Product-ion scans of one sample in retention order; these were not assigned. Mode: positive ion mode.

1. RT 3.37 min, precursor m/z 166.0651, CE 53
(125.0157 1000) (89.0389 302) (98.9999 178) (90.0467 116) (63.0233 39) (59.0627 32)

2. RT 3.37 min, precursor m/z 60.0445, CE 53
(60.0449 1000) (52.9098 17)

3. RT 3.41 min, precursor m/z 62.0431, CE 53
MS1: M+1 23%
(62.0435 1000) (62.0371 590)

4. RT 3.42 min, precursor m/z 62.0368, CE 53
(62.0435 1000) (62.0371 587)

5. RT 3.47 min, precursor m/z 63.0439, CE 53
(63.0443 1000)

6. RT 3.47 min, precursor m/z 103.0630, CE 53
(61.0402 1000) (62.0435 483) (62.0371 302)

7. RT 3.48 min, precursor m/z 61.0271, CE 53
(61.0401 1000)

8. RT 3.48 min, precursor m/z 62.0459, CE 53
(62.0435 1000) (62.0372 625)

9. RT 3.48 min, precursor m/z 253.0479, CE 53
(91.9525 1000) (81.2917 733) (93.2919 661) (144.6407 658) (97.6075 648) (72.2717 646) (213.9721 612) (52.4847 565)

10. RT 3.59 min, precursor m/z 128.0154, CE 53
(128.0163 1000) (102.0468 844) (90.0423 478) (74.9284 253) (101.1022 243) (70.9698 240)

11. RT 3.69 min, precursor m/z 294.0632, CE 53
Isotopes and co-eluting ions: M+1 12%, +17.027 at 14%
(101.0597 1000) (62.0871 944) (189.4515 872) (140.7143 852) (66.3677 753) (77.3729 750) (83.2743 731) (54.1996 684)

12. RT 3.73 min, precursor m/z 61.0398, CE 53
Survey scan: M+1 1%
(61.0402 1000)

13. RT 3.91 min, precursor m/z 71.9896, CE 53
(55.0547 1000) (57.0579 563) (71.9905 380) (56.0499 342) (61.8911 282) (50.8969 243) (54.6359 211)

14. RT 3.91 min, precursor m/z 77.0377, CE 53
(50.9617 1000) (71.2716 994) (59.8386 941)

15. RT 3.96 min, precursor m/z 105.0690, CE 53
(105.0703 1000) (79.0546 435) (63.4468 270) (85.3793 265) (66.9583 245)

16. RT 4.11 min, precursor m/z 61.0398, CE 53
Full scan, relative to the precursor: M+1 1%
(61.0401 1000)

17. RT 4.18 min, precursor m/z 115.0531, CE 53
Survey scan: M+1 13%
(115.0546 1000) (89.0388 169) (74.0152 92) (65.0391 90) (71.0855 45) (58.0437 43)

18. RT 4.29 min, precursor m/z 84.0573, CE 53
(56.0500 1000) (61.7058 420) (50.5784 368)

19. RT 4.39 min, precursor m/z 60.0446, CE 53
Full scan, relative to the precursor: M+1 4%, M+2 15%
(60.0449 1000) (57.2097 11) (52.7825 10)

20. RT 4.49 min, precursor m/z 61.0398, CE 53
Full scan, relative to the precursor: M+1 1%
(61.0401 1000)

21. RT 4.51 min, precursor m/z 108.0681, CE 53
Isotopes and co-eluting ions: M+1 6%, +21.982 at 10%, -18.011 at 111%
(62.1733 1000) (55.9712 946) (56.6701 783)

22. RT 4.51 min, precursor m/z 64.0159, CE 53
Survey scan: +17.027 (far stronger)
(53.3123 1000) (52.6109 975)

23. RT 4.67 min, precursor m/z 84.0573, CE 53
(56.0499 1000) (62.0841 352)

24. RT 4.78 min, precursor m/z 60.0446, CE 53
(60.0449 1000) (60.0813 242)

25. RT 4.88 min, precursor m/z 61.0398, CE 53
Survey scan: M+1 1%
(61.0401 1000)

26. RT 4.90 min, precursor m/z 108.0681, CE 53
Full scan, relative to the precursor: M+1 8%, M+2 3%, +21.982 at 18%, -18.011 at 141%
(58.0485 1000) (97.8485 997) (102.0473 946)

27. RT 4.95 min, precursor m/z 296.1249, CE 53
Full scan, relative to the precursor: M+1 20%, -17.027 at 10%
(244.1178 1000) (91.0740 860) (77.0262 824) (55.9437 806)

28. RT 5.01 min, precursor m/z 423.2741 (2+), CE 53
(91.9501 1000) (257.6719 481) (661.9016 454) (89.0603 444) (291.8625 419) (273.6317 392) (80.9973 387) (578.9709 384) (131.1814 383) (124.3247 378) (117.8389 366) (74.9014 364)

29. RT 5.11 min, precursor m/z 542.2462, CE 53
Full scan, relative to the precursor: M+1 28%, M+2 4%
(82.0654 1000) (55.0548 604) (229.1203 554) (128.0706 424) (481.1042 400) (375.0209 348) (143.0000 343) (140.1525 341) (65.0888 250)

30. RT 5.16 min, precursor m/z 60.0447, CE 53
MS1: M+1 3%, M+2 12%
(60.0449 1000) (60.0813 230)

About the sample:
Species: Rattus norvegicus
MS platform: Thermo Q Exactive Orbitrap
Time: 3 weeks treatment
Dose: 15 mg/kg/day
Treatment: fluoxetine
Material: serum
Health: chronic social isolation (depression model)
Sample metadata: group: Chronic social isolation
Data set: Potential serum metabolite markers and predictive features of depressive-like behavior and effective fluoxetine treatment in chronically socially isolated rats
